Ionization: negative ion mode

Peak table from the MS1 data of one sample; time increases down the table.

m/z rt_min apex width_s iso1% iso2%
299.782 5.59 3.0e1 6 - -
492.725 5.61 2.4e1 10 - -
234.866 5.61 1.7e1 16 - -
404.699 5.61 1.5e1 8 - -
298.788 5.63 3.3e1 17 - -
449.667 5.63 2.1e1 8 - -
246.931 5.65 2.4e1 9 - -
102.932 5.65 2.1e1 18 - -
216.817 5.65 1.8e1 10 - -
631.574 5.65 1.5e1 10 - -
365.712 5.66 2.8e1 14 - -
236.865 5.66 1.4e1 10 - -
362.712 5.68 3.1e1 9 - -
219.820 5.68 2.6e1 15 - -
446.696 5.68 2.4e1 7 - -
248.934 5.70 3.0e1 19 - -
509.607 5.70 1.1e1 9 - -
498.617 5.70 1.1e1 8 - -
492.104 5.71 3.3e1 9 - -
301.780 5.71 3.3e1 19 - -
240.860 5.71 3.0e1 11 - -
238.868 5.71 1.8e1 14 - -
410.736 5.71 1.6e1 10 - -
206.870 5.71 9.1e0 11 - -
199.089 5.71 7.1e0 5 - -
299.778 5.73 2.9e1 19 - -
342.852 5.73 1.7e1 12 - -
401.793 5.75 2.4e1 10 - -
217.819 5.75 2.1e1 10 - -
146.931 5.75 2.0e1 14 - -
189.880 5.75 1.3e1 14 - -
534.642 5.75 1.2e1 7 - -
671.545 5.75 1.1e1 7 - -
344.844 5.76 2.4e1 14 - -
494.728 5.76 1.5e1 9 - -
475.796 5.76 1.1e1 10 - -
361.716 5.78 2.1e1 10 - -
531.708 5.80 1.5e1 6 - -
521.323 5.83 3.3e1 13 - -
220.822 5.83 2.3e1 9 - -
148.894 5.83 2.0e1 7 - -
270.857 5.85 2.8e1 22 - -
260.815 5.85 2.3e1 14 - -
104.928 5.85 1.0e1 20 - -
259.822 5.87 1.9e1 9 - -
163.889 5.87 1.8e1 15 - -
562.696 5.87 1.7e1 7 - -
442.671 5.87 1.6e1 6 - -
237.864 5.87 1.5e1 20 - -
192.885 5.88 1.2e1 13 - -
179.862 5.88 7.5e0 9 - -
362.710 5.90 3.3e1 8 - -
116.925 5.90 2.9e1 10 - -
188.882 5.90 2.2e1 17 - -
450.672 5.90 1.8e1 9 - -
238.862 5.90 1.7e1 9 - -
312.775 5.90 1.7e1 11 - -
321.741 5.90 1.2e1 14 - -
246.928 5.92 3.1e1 19 - -
145.894 5.92 2.6e1 108 - -
184.886 5.94 1.8e1 17 - -
115.917 5.94 1.8e1 63 - -
364.720 5.95 3.0e1 10 - -
223.057 5.95 1.7e1 9 - -
594.019 6.02 2.6e1 4 - -
234.867 6.02 1.6e1 15 - -
222.820 6.02 1.4e1 7 - -
401.796 6.04 1.8e1 14 - -
217.820 6.05 1.9e1 7 - -
214.820 6.05 1.7e1 8 - -
508.627 6.05 1.2e1 10 - -
296.786 6.07 2.5e1 30 - -
217.826 6.07 1.9e1 18 - -
104.928 6.07 8.1e0 14 - -
261.813 6.09 2.3e1 9 - -
166.885 6.09 1.6e1 4 - -
657.548 6.09 1.1e1 10 - -
299.780 6.11 3.0e1 13 - -
359.710 6.11 1.9e1 11 - -
220.821 6.12 2.5e1 6 - -
218.825 6.12 2.3e1 17 - -
184.883 6.12 1.6e1 13 - -
519.306 6.14 2.4e1 9 - -
102.933 6.14 2.2e1 12 - -
496.713 6.14 1.9e1 5 - -
488.773 6.14 1.5e1 7 - -
318.740 6.14 1.4e1 5 - -
258.823 6.16 1.3e1 10 - -
148.897 6.17 2.7e1 33 - -
140.893 6.17 2.4e1 10 - -
521.324 6.17 1.7e1 8 - -
492.722 6.19 2.2e1 10 - -
656.515 6.19 1.0e1 12 - -
361.706 6.21 2.3e1 20 - -
146.929 6.21 1.6e1 10 - -
117.923 6.21 9.1e0 7 - -
615.290 6.22 2.7e1 5 - -
430.786 6.22 2.1e1 12 - -
402.700 6.22 1.3e1 10 - -
309.779 6.24 2.5e1 4 - -
342.844 6.24 2.3e1 13 - -
217.823 6.24 1.7e1 10 - -
404.695 6.24 1.3e1 11 - -
557.635 6.24 1.1e1 6 - -
366.715 6.26 2.6e1 15 - -
503.722 6.26 1.7e1 7 - -
457.776 6.28 2.0e1 15 - -
438.662 6.28 1.6e1 10 - -
607.661 6.28 1.3e1 12 - -
484.694 6.28 1.1e1 8 - -
299.784 6.29 3.3e1 10 - -
238.862 6.29 2.6e1 37 - -
527.701 6.29 1.9e1 10 - -
166.888 6.29 1.6e1 11 - -
440.668 6.29 1.0e1 7 - -
376.693 6.29 9.1e0 9 - -
360.712 6.31 2.5e1 9 - -
322.745 6.31 1.7e1 9 - -
472.654 6.31 1.3e1 11 - -
344.850 6.33 2.5e1 14 - -
262.806 6.33 1.6e1 9 - -
180.848 6.34 1.8e1 5 - -
240.861 6.36 2.9e1 37 - -
479.678 6.36 1.6e1 8 - -
189.882 6.36 1.4e1 7 - -
638.579 6.36 1.4e1 6 - -
429.785 6.38 2.9e1 19 - -
184.883 6.38 1.7e1 10 - -
247.927 6.38 1.3e1 16 - -
250.934 6.39 3.2e1 11 - -
259.816 6.39 1.7e1 6 - -
324.748 6.39 1.5e1 12 - -
163.881 6.39 1.4e1 8 - -
533.726 6.39 1.3e1 5 - -
247.931 6.39 1.1e1 14 - -
363.723 6.41 2.5e1 5 - -
418.777 6.41 1.8e1 7 - -
443.671 6.41 1.6e1 9 - -
301.775 6.43 3.2e1 9 - -
217.819 6.43 2.7e1 8 - -
365.705 6.43 2.3e1 18 - -
176.847 6.43 2.0e1 8 - -
137.003 6.43 1.8e1 42 - -
615.281 6.43 1.6e1 8 - -
429.793 6.45 2.8e1 45 - -
260.814 6.45 1.9e1 13 - -
357.713 6.45 1.5e1 7 - -
316.863 6.45 1.2e1 18 - -
296.787 6.46 2.2e1 13 - -
174.863 6.46 1.1e1 7 - -
177.856 6.46 1.0e1 11 - -
186.887 6.46 8.0e0 9 - -
261.812 6.48 1.4e1 4 - -
717.520 6.48 1.0e1 7 - -
262.811 6.50 2.2e1 15 - -
237.863 6.50 1.4e1 17 - -
391.798 6.50 1.4e1 6 - -
405.702 6.50 1.1e1 10 - -
192.882 6.50 1.1e1 16 - -
143.894 6.51 3.3e1 30 - -
166.884 6.51 1.6e1 20 - -
189.886 6.51 1.2e1 5 - -
342.847 6.53 1.9e1 13 - -
321.747 6.53 1.8e1 11 - -
514.597 6.53 1.2e1 9 - -
486.740 6.53 1.1e1 7 - -
342.842 6.55 3.1e1 9 - -
605.325 6.55 1.2e1 10 - -
420.780 6.55 1.1e1 9 - -
332.765 6.55 9.4e0 8 - -
129.935 6.55 8.1e0 7 - -
142.892 6.56 2.8e1 8 - -
180.850 6.56 1.8e1 10 - -
566.694 6.56 1.4e1 12 - -
628.559 6.56 1.2e1 10 - -
503.722 6.56 1.2e1 11 - -
362.714 6.58 3.1e1 14 - -
312.772 6.58 1.7e1 6 - -
270.858 6.60 3.1e1 35 - -
298.791 6.60 2.9e1 6 - -
344.840 6.60 2.5e1 13 - -
390.796 6.60 2.0e1 11 - -
508.608 6.60 1.5e1 10 - -
521.689 6.60 1.1e1 5 - -
217.822 6.62 2.0e1 23 - -
188.878 6.62 1.6e1 7 - -
436.670 6.62 1.5e1 14 - -
100.929 6.62 1.2e1 14 - -
248.933 6.63 3.4e1 43 - -
247.931 6.63 1.6e1 9 - -
299.779 6.65 3.2e1 31 - -
242.854 6.65 2.0e1 5 - -
184.887 6.65 1.8e1 13 - -
319.750 6.65 1.8e1 17 - -
244.854 6.65 1.2e1 11 - -
543.296 6.67 1.3e1 10 - -
100.927 6.67 1.1e1 6 - -
148.900 6.68 2.5e1 7 - -
102.930 6.68 2.4e1 22 - -
657.289 6.68 1.5e1 14 - -
